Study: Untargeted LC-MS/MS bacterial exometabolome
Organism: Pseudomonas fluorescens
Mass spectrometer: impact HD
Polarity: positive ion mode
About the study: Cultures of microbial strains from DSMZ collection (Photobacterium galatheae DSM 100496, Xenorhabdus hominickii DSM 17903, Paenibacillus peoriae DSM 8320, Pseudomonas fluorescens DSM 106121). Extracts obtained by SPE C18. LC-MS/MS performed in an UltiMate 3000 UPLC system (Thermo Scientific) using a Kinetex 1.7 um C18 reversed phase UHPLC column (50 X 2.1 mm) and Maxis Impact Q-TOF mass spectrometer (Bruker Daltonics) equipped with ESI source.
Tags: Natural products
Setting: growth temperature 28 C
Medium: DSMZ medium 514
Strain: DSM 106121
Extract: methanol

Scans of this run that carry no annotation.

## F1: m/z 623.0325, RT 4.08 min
623.031:100 558.015:28 541.005:9 540.002:80 477.982:31 475.987:16 455.978:13 415.965:12 413.966:9 393.960:14

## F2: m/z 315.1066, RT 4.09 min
292.972:11 149.096:8 149.025:100 141.090:14 123.078:8 109.058:8 104.989:20 98.933:10 95.039:10 95.004:8

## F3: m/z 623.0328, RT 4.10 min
623.032:100 558.014:31 540.003:86 477.982:35 475.987:20 455.983:18 415.963:12 413.967:12 393.960:16 331.939:9

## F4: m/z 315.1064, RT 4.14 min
313.141:6 269.086:5 194.970:13 162.999:6 149.024:100 141.091:9 134.957:5 116.943:5 104.989:28 98.930:12

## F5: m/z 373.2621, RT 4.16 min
356.254:24 355.250:100 254.182:24 245.131:13 239.156:17 227.155:14 213.138:18 199.120:16 159.083:18 145.065:19

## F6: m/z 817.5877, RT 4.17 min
375.269:2 374.266:15 373.262:58 357.257:4 356.254:26 355.250:100 337.239:4 245.132:2

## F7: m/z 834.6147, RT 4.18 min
432.271:4 431.269:35 427.317:9 426.313:32 391.274:9 375.267:4 374.265:27 373.262:100 356.254:25 355.250:98

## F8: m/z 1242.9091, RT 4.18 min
818.590:19 817.588:34 431.268:25 427.317:28 426.313:100 391.274:12 374.265:22 373.262:88 356.254:9 355.250:35

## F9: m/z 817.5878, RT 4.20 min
375.271:2 374.266:18 373.262:60 357.257:4 356.254:26 355.250:100 337.241:4 245.131:3

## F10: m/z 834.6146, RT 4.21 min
432.273:4 431.269:32 427.316:11 426.314:35 391.273:10 375.270:5 374.266:30 373.263:98 356.254:28 355.251:100

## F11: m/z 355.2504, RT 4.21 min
355.251:100 213.139:32 199.121:41 159.083:51 147.080:55 145.065:48 133.063:34 119.046:37 107.042:34 105.026:31

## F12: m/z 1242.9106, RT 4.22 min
818.591:23 817.589:47 431.269:25 427.316:26 426.314:100 391.274:13 374.267:24 373.262:95 356.250:10 355.249:33

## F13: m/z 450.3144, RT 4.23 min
415.294:27 414.292:100 339.255:78 321.243:42 215.154:25 201.137:47 175.117:25 158.048:30 149.096:20 147.081:22

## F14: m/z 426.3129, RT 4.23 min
373.262:10 356.254:29 355.251:100 337.239:5 245.131:7 227.155:4 213.138:7 199.121:4 159.084:5 145.066:4

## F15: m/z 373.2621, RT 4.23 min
356.254:24 355.251:100 254.182:19 245.132:12 239.156:13 227.155:12 213.137:18 199.120:14 159.083:15 145.065:13

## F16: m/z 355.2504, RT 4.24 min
355.251:100 213.138:39 211.122:22 159.083:35 147.081:47 145.065:33 133.063:31 119.045:44 107.043:28 105.027:23

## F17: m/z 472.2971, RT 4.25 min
472.297:100 470.280:33 455.288:3 454.287:7 437.242:3 431.267:13 397.258:5 395.247:3 356.254:4 355.250:16

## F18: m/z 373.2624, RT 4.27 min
356.254:28 355.250:100 254.181:17 245.131:19 239.155:25 227.154:14 213.138:22 199.120:14 185.102:14 159.082:26

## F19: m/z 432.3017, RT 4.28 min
415.295:33 414.292:99 340.259:33 339.255:100 321.243:56 215.154:48 159.083:32 158.048:32 147.082:31 135.079:29

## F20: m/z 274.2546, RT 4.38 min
274.254:100 257.248:8 256.243:17 230.225:8 194.977:6 134.960:5 109.057:4 106.044:7 102.048:8 88.029:6

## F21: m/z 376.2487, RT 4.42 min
376.249:100 358.238:3 303.173:5 302.170:28 293.171:16 292.184:28 275.156:9 218.103:6 209.103:14 208.118:6

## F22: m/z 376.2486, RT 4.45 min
376.248:100 358.236:3 303.172:6 302.170:31 293.170:15 292.184:36 275.156:11 218.103:9 209.103:22 208.118:6

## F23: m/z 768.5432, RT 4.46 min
399.234:7 398.232:83 395.269:4 394.262:13 393.275:5 378.252:7 377.253:31 376.249:100 363.157:2 359.201:4

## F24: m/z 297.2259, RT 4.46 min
135.079:56 131.047:41 121.061:53 109.058:49 107.042:89 105.027:33 95.040:72 93.023:100 81.020:38 79.004:33

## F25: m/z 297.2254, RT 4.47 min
135.079:43 135.043:42 131.047:41 121.061:67 109.058:68 107.043:100 95.040:83 93.024:82 81.021:56 79.004:58

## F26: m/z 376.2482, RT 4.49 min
376.249:100 303.175:6 302.171:27 293.170:16 292.185:22 275.156:6 218.103:7 209.100:15 208.119:5 105.022:9

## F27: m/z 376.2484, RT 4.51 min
376.248:100 358.235:5 302.170:41 293.169:16 292.184:39 275.159:10 218.103:9 210.105:3 209.102:18 208.116:4

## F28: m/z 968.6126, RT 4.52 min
752.491:57 695.473:43 597.407:33 596.401:100 582.388:36 525.361:56 326.253:70 298.259:29 271.120:37 217.093:42

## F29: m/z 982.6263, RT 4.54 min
767.515:31 766.512:64 696.476:23 695.473:66 597.406:33 596.402:100 525.362:43 370.197:25 326.255:43 217.093:27

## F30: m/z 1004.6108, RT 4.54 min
1004.610:100 986.617:1 986.568:1 976.555:1 943.610:1 942.603:1 904.575:1 903.565:1 766.504:1 217.091:1

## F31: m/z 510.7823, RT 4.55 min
510.783:14 480.281:9 479.783:12 460.256:11 366.272:21 365.268:100 353.203:5 347.258:7 165.034:41 139.051:27

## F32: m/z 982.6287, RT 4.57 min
767.514:22 766.515:46 695.475:44 597.403:36 596.401:100 525.362:38 370.198:26 326.254:43 271.121:26 217.093:30

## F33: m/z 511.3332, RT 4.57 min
511.332:6 460.760:3 366.271:25 365.268:100 347.256:8 175.004:3 166.037:7 165.033:75 140.052:7 139.050:59

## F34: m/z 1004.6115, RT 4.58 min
1004.610:100 661.861:2

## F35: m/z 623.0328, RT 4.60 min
623.032:100 558.016:33 540.003:87 477.983:38 475.987:18 455.979:16 415.963:10 413.969:16 393.959:18 331.938:9

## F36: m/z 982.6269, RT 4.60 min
767.515:38 766.515:65 696.480:34 695.471:67 597.405:44 596.402:100 525.361:45 326.254:40 271.119:27 217.093:31

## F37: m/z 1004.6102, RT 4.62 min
1004.612:100 437.187:5 357.267:4 247.033:3

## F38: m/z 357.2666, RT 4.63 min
357.267:64 175.117:53 161.099:72 149.099:57 147.081:76 135.078:100 133.064:91 121.060:47 107.042:51 95.040:68

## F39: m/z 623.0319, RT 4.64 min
623.031:100 558.014:30 540.003:80 477.982:29 475.985:17 455.980:15 415.964:14 413.968:12 393.961:14 351.948:8

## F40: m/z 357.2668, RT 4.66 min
357.266:100 247.148:47 215.154:71 161.099:66 149.097:43 147.081:56 135.079:71 133.063:57 121.062:53 107.042:47

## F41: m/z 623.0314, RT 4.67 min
623.033:100 558.014:33 541.003:12 540.002:98 477.982:34 475.988:20 455.981:11 415.965:16 413.969:13 393.959:15

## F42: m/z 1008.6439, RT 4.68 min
793.536:42 792.531:68 722.497:36 721.489:86 623.423:38 622.416:100 551.377:52 370.196:41 352.270:34 217.092:49

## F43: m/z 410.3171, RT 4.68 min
358.270:26 357.266:100 275.182:8 247.146:11 221.129:11 215.154:12 195.112:8 161.099:12 147.082:8 135.079:10

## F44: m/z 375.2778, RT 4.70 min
358.271:26 357.267:100 215.153:31 175.118:28 161.100:40 149.097:30 147.082:32 135.080:63 133.064:31 121.061:29

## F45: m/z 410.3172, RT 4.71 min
358.270:26 357.268:100 355.254:23 337.239:29 261.165:18 247.148:16 163.115:16 149.098:15 147.082:15 133.062:20

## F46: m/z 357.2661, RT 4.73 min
357.265:94 215.154:60 161.099:63 147.081:87 135.079:100 133.063:69 121.061:61 109.059:63 107.043:54 95.040:65

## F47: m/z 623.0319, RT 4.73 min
623.032:100 558.014:27 541.002:8 540.002:77 477.983:27 475.987:15 455.980:11 415.963:15 413.968:10 393.962:15

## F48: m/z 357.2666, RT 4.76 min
357.267:100 215.153:59 161.098:51 149.098:51 147.083:56 135.079:74 133.063:62 121.061:46 119.045:48 95.040:56

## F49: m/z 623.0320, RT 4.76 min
623.033:100 558.014:31 541.006:10 540.002:89 477.982:35 475.988:22 455.978:14 415.965:13 413.966:14 393.960:17

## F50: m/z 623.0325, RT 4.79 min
623.032:100 558.014:30 541.007:12 540.003:94 477.982:36 475.988:22 455.980:14 415.964:14 413.967:14 393.961:20

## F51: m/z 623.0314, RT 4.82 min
623.033:99 558.015:33 541.008:12 540.002:100 477.985:35 475.988:20 455.982:14 415.965:12 413.967:12 393.961:16

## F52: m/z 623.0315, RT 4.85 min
623.032:100 558.014:26 541.005:10 540.003:81 477.985:29 475.987:18 455.980:13 415.964:10 413.967:9 393.960:15

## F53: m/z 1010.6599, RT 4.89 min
795.549:25 794.544:64 724.506:39 723.507:58 625.436:34 624.434:100 553.393:32 441.238:27 354.288:31 217.093:24

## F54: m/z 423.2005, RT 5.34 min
407.392:10 343.208:8 342.196:27 341.194:100 336.312:8 176.034:8 175.008:11 128.915:7 126.088:10 104.949:10

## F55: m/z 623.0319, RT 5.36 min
623.032:100 558.014:27 541.006:9 540.003:80 477.983:31 475.988:20 455.979:14 415.962:11 413.967:11 393.960:17

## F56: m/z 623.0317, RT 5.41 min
623.031:100 558.014:31 541.010:11 540.002:82 477.984:33 475.990:17 455.980:13 415.964:11 413.968:11 393.960:18

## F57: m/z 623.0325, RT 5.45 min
623.032:100 558.013:33 541.001:10 540.003:83 477.984:30 475.988:21 455.979:17 415.963:14 413.967:12 393.959:15

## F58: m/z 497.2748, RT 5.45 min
497.273:100 443.211:5 442.215:7 441.204:31 186.966:11 182.920:6 175.000:8 162.019:6 128.916:12 104.948:8

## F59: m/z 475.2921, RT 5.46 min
473.330:9 419.219:5 364.160:25 363.160:94 308.096:28 307.093:100 252.027:7 251.025:81 228.959:9 162.016:5

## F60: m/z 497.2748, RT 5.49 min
497.273:100 442.209:14 441.208:44 438.253:4 253.045:4 235.029:4 186.968:9 146.968:4 128.916:5 104.948:10

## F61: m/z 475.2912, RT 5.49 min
473.338:56 420.227:5 419.222:5 364.164:23 363.159:94 308.096:20 307.092:100 252.031:14 251.024:95 128.913:7

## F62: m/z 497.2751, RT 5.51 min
497.276:100 442.205:6 441.208:36 343.208:4 321.218:4 197.052:5 186.965:6 162.016:4 109.059:3 104.947:4

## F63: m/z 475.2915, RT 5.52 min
475.295:4 473.336:15 419.231:7 364.163:27 363.160:99 308.096:17 307.094:100 252.028:14 251.025:91 147.080:6

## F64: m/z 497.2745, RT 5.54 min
497.276:100 495.291:1 442.215:8 441.210:29 385.142:1 364.165:1 337.100:1 309.101:2 186.967:2 104.948:2

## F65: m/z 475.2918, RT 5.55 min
473.339:5 419.228:7 364.163:20 363.160:88 309.101:3 308.097:21 307.093:100 252.028:12 251.025:83 147.082:4

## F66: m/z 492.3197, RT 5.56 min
441.210:5 420.231:6 419.226:19 365.169:3 364.162:26 363.160:100 308.097:12 307.092:52 251.024:31 104.948:3

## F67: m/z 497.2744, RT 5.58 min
497.275:100 443.215:1 442.210:8 441.210:31 385.150:1 365.166:2 309.104:2 308.097:3 235.028:2 186.970:2

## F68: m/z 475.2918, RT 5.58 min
473.342:3 419.223:8 365.167:3 364.164:19 363.160:78 308.096:13 307.093:100 269.040:2 252.029:13 251.026:86

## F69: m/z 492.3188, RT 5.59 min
475.291:5 441.208:8 420.228:5 419.225:21 364.164:20 363.159:100 308.096:10 307.093:55 251.025:32 128.914:4

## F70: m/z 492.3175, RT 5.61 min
475.286:7 419.222:24 364.163:16 363.159:100 343.209:5 308.094:7 307.094:50 251.024:36 186.965:5 104.947:5

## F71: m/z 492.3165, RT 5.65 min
441.215:8 419.221:15 364.163:24 363.159:100 307.093:51 251.023:20 175.005:10 162.017:9 128.912:9 104.949:15

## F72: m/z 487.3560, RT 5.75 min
487.353:100 485.110:11 363.162:15 345.223:4 323.102:5 307.094:10 302.044:4 186.967:11 162.018:5 104.949:10

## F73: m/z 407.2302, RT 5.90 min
407.232:100 351.157:3 186.966:6 184.859:7 175.000:4 162.017:3 104.948:13 80.898:4

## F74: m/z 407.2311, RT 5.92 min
407.232:100 351.166:6 245.088:6 186.965:16 172.948:5 160.989:5 125.020:6 104.949:23

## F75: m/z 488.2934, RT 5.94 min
488.294:100 433.226:2 432.225:9 407.231:5 363.153:4 307.094:5 186.963:5 176.034:3 162.016:3 104.950:3

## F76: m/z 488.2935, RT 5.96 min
488.293:100 433.227:5 432.224:6 407.233:11 363.157:12 307.092:5 186.967:10 184.859:12 162.016:9 104.950:12

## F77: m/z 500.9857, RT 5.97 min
499.274:28 498.274:66 337.094:23 268.977:100 254.961:49 186.966:99 184.864:22 175.004:52 172.948:31 104.949:45

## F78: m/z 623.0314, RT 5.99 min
623.032:100 558.013:29 540.003:82 477.985:38 475.990:19 455.978:11 415.960:7 413.967:13 393.962:14 331.941:8

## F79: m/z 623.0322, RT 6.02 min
623.031:100 558.014:37 541.001:10 540.002:82 477.984:32 475.986:20 455.977:15 415.961:13 413.964:10 393.961:18

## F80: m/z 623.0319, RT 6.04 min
623.031:100 558.013:26 541.002:10 540.002:80 477.984:25 475.987:16 455.981:13 415.963:8 413.968:8 393.960:13

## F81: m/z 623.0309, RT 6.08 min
623.032:100 558.014:24 541.010:11 540.002:80 477.985:24 475.987:23 455.979:11 415.964:10 413.968:7 393.959:15

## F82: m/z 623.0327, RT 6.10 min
623.032:100 558.017:32 541.003:11 540.002:95 477.982:36 475.988:18 455.975:15 415.959:12 413.969:14 393.961:15

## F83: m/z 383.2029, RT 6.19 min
381.179:8 303.202:6 302.200:22 301.195:100 184.857:23 155.032:5 134.966:6 104.948:8

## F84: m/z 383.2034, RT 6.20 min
383.200:7 302.195:16 301.195:100 193.056:5 184.857:30 181.054:5 162.021:5 104.948:16

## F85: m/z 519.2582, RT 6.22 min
519.258:100 517.374:3 446.387:2 301.197:3 268.975:2 221.021:3 186.961:3 184.857:4 128.916:3 104.948:3

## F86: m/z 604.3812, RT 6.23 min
604.382:100 602.366:13 549.318:2 548.315:6 520.257:3 519.260:8 346.773:1 301.195:1 184.859:1 104.949:1

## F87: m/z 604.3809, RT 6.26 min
604.382:100 602.367:38 549.317:2 548.319:6 546.300:3 520.262:4 519.260:9 472.225:1 279.142:1 184.860:2

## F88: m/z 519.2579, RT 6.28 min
519.257:100 517.386:4 465.248:2 446.397:3 444.375:2 268.984:2 186.965:4 184.857:10 182.864:3 104.948:3

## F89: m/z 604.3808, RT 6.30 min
604.382:100 602.365:44 601.449:2 548.315:7 546.296:5 535.319:2 520.261:10 519.255:20 346.777:2 184.860:6

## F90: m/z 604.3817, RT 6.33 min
604.381:100 602.365:86 548.315:16 535.315:15 521.267:7 520.260:29 519.255:71 381.281:7 346.775:11 184.858:26

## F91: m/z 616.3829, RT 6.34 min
616.382:100 561.325:3 560.318:10 558.029:1 540.007:2 536.325:5 535.321:19 337.090:1 242.827:1 184.860:2

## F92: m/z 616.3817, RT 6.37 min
616.381:100 562.334:2 561.321:3 560.317:7 540.004:6 536.323:6 535.320:20 477.981:3 346.775:4 184.860:4

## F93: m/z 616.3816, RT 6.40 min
616.381:100 561.318:4 560.321:8 558.009:5 540.002:6 536.325:6 535.319:20 346.775:5 228.959:5 184.861:9

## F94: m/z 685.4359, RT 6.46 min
685.438:100 683.496:4 609.393:2 520.254:2 519.255:15 346.777:5 321.148:2 284.800:2 224.859:3 184.859:9

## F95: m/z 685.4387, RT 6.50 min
685.438:100 521.258:3 520.260:8 519.258:15 453.260:3 346.778:6 284.793:3 217.057:3 184.858:9 64.923:2

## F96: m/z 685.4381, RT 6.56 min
685.436:100 520.265:2 519.259:14 346.775:4 184.858:3 104.951:2

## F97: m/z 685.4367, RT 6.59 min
685.437:100 683.431:1 682.462:1 520.259:3 519.256:7 446.706:1 346.780:2 341.144:2 284.797:2 184.858:3

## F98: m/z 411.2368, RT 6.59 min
409.212:4 351.165:6 330.230:21 329.228:100 237.088:6 209.054:6 186.965:9 184.859:21 104.950:14 97.020:5

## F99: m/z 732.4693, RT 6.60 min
732.469:100 730.454:40 677.410:2 676.408:6 674.391:2 575.500:1

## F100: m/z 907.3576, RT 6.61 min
907.356:100 887.383:2 886.384:2 808.337:1 769.293:1 768.305:1 515.190:1
